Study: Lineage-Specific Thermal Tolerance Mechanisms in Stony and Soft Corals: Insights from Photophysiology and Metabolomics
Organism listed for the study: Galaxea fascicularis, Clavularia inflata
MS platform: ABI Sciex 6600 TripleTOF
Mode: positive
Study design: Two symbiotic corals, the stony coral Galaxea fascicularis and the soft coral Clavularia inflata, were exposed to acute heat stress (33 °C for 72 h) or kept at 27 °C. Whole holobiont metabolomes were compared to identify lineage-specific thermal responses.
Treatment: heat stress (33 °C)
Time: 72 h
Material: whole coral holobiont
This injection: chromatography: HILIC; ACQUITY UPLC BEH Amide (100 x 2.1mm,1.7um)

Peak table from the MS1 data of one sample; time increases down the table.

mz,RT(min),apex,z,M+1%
144.077,6.06,1.9e6,-,-
250.128,6.06,1.8e6,-,-
216.098,6.06,1.5e6,-,-
75.055,6.06,1.5e6,-,-
193.082,6.06,1.2e6,-,-
120.011,6.06,8.6e5,-,-
89.071,6.06,7.9e5,-,-
229.155,6.07,9.5e6,1,13
222.133,6.07,3.8e6,-,-
198.149,6.07,2.6e6,-,-
240.063,6.07,1.5e6,-,-
144.927,6.07,9.0e5,-,-
188.118,6.07,8.1e5,-,-
104.107,6.08,1.1e7,-,-
184.097,6.08,5.6e6,-,-
142.086,6.08,5.1e6,-,-
146.067,6.08,1.4e6,-,-
156.102,6.08,1.4e6,-,-
158.081,6.08,1.2e6,-,-
177.578,6.08,9.4e5,-,-
165.088,6.08,9.1e5,-,-
341.168,6.08,7.9e5,-,-
196.097,6.09,1.8e6,-,-
317.134,6.09,1.7e6,-,-
172.133,6.09,1.5e6,-,-
246.071,6.10,4.7e6,-,-
104.071,6.10,3.5e6,-,-
86.060,6.10,2.4e6,-,-
206.139,6.10,2.2e6,-,-
328.074,6.10,1.8e6,-,-
258.131,6.10,1.4e6,-,-
180.978,6.10,8.6e5,-,-
83.060,6.11,6.1e6,-,-
247.004,6.11,3.8e6,-,-
223.019,6.13,3.0e6,-,-
245.001,6.13,2.6e6,-,-
262.981,6.13,2.5e6,-,-
214.105,6.13,1.7e6,-,-
327.004,6.13,1.2e6,-,-
184.133,6.14,3.4e6,-,-
235.921,6.14,1.7e6,-,-
554.815,6.14,1.3e6,-,-
352.968,6.14,1.0e6,-,-
168.946,6.15,1.1e7,-,-
182.079,6.15,6.0e6,-,-
208.938,6.15,4.9e6,-,-
659.779,6.15,3.2e6,1,36
804.761,6.15,2.1e6,-,-
773.756,6.15,2.0e6,-,-
1135.613,6.15,2.0e6,-,-
358.892,6.15,1.9e6,-,-
420.867,6.15,1.5e6,-,-
398.887,6.15,1.1e6,-,-
785.738,6.15,1.1e6,-,-
77.641,6.15,8.3e5,-,-
976.667,6.16,1.1e7,1,14
241.155,6.16,1.1e7,1,12
822.741,6.16,6.8e6,-,-
1082.632,6.16,5.7e6,-,-
1016.659,6.16,4.7e6,-,-
932.703,6.16,4.7e6,-,-
996.667,6.16,2.4e6,-,-
1122.626,6.16,1.8e6,1,70
1188.596,6.16,1.8e6,-,-
132.077,6.16,1.7e6,-,-
342.886,6.16,1.4e6,-,-
354.895,6.16,1.4e6,-,-
889.746,6.16,1.2e6,-,-
530.829,6.16,1.2e6,-,-
709.783,6.16,1.1e6,-,-
1100.668,6.16,9.5e5,-,-
424.864,6.16,9.3e5,-,-
711.757,6.17,1.2e7,-,-
943.688,6.17,4.8e6,-,-
231.170,6.17,4.5e6,-,-
862.773,6.17,3.6e6,1,68
886.733,6.17,3.6e6,-,-
845.758,6.17,3.4e6,-,-
901.703,6.17,3.1e6,-,-
1102.630,6.17,2.2e6,-,-
1058.672,6.17,2.1e6,-,-
804.732,6.17,1.9e6,-,-
1010.748,6.17,1.8e6,-,-
992.699,6.17,1.7e6,1,88
732.256,6.17,1.6e6,-,-
849.222,6.17,1.6e6,-,-
910.716,6.17,1.6e6,-,-
148.993,6.17,1.5e6,-,-
891.205,6.17,1.4e6,-,-
844.724,6.17,1.4e6,-,-
1038.663,6.17,1.4e6,-,-
827.742,6.17,1.3e6,-,-
87.977,6.17,1.2e6,-,-
956.689,6.17,1.1e6,-,-
84.971,6.17,1.1e6,-,-
974.694,6.17,1.0e6,-,-
598.977,6.17,8.4e5,-,-
950.740,6.17,8.1e5,-,-
708.887,6.18,1.3e7,1,18
650.845,6.18,1.3e7,1,18
716.817,6.18,1.3e7,1,13
678.771,6.18,1.2e7,1,10
572.807,6.18,9.5e6,-,-
732.848,6.18,9.0e6,1,25
702.975,6.18,8.6e6,-,-
646.794,6.18,8.5e6,-,-
822.782,6.18,8.4e6,1,15
837.724,6.18,8.4e6,1,14
784.736,6.18,7.5e6,-,-
795.739,6.18,7.4e6,1,17
780.770,6.18,7.2e6,1,72
756.809,6.18,7.2e6,1,37
790.890,6.18,6.6e6,1,20
594.802,6.18,6.0e6,-,-
77.969,6.18,5.3e6,-,-
808.939,6.18,5.2e6,-,-
753.747,6.18,4.9e6,-,-
719.772,6.18,4.5e6,1,63
597.011,6.18,4.4e6,-,-
923.685,6.18,4.2e6,1,16
519.824,6.18,4.1e6,-,-
660.965,6.18,3.8e6,-,-
769.799,6.18,3.7e6,-,-
636.793,6.18,3.6e6,-,-
866.730,6.18,3.6e6,-,-
880.822,6.18,3.3e6,-,-
952.707,6.18,3.2e6,1,52
606.295,6.18,3.2e6,2,56
858.721,6.18,3.1e6,-,-
466.843,6.18,3.0e6,-,-
938.864,6.18,2.9e6,-,-
581.831,6.18,2.8e6,-,-
626.290,6.18,2.8e6,2,48
864.751,6.18,2.7e6,-,-
899.726,6.18,2.7e6,-,-
994.703,6.18,2.6e6,-,-
472.997,6.18,2.6e6,-,-
805.738,6.18,2.5e6,-,-
911.704,6.18,2.5e6,-,-
540.830,6.18,2.4e6,-,-
838.225,6.18,2.3e6,-,-
487.843,6.18,2.0e6,-,-
941.720,6.18,2.0e6,-,-
835.754,6.18,1.9e6,-,-
560.826,6.18,1.8e6,-,-
762.766,6.18,1.8e6,-,-
278.944,6.18,1.8e6,-,-
553.313,6.18,1.8e6,-,-
931.705,6.18,1.8e6,-,-
583.811,6.18,1.7e6,-,-
516.975,6.18,1.6e6,-,-
742.968,6.18,1.6e6,-,-
796.241,6.18,1.5e6,2,81
252.928,6.18,1.4e6,-,-
688.787,6.18,1.4e6,-,-
654.810,6.18,1.2e6,-,-
595.303,6.18,1.1e6,-,-
1037.669,6.18,1.1e6,-,-
639.873,6.18,1.1e6,-,-
614.812,6.18,1.1e6,-,-
172.980,6.18,1.1e6,-,-
802.779,6.18,1.0e6,-,-
866.980,6.18,1.0e6,-,-
400.903,6.18,1.0e6,-,-
71.659,6.18,8.8e5,-,-
1078.680,6.18,8.7e5,-,-
228.022,6.18,8.3e5,-,-
396.905,6.18,8.2e5,-,-
774.858,6.19,1.3e7,1,12
684.926,6.19,9.5e6,1,21
832.900,6.19,8.0e6,1,18
798.820,6.19,7.1e6,-,-
859.711,6.19,6.6e6,1,14
856.861,6.19,6.5e6,1,21
848.720,6.19,6.4e6,1,24
666.791,6.19,5.5e6,1,49
814.851,6.19,4.6e6,-,-
254.983,6.19,4.5e6,-,-
766.928,6.19,4.3e6,-,-
784.978,6.19,4.3e6,1,24
846.742,6.19,4.2e6,-,-
707.792,6.19,4.2e6,-,-
687.796,6.19,4.2e6,-,-
728.797,6.19,4.0e6,-,-
499.829,6.19,3.9e6,-,-
928.745,6.19,3.9e6,-,-
390.994,6.19,3.4e6,-,-
752.758,6.19,3.2e6,-,-
838.811,6.19,3.2e6,-,-
760.773,6.19,3.2e6,-,-
904.783,6.19,3.2e6,-,-
872.893,6.19,3.1e6,-,-
930.726,6.19,3.0e6,-,-
622.833,6.19,2.9e6,-,-
1034.711,6.19,2.6e6,-,-
818.222,6.19,2.6e6,-,-
168.099,6.19,2.5e6,-,-
793.762,6.19,2.5e6,-,-
109.026,6.19,2.4e6,-,-
663.835,6.19,2.4e6,-,-
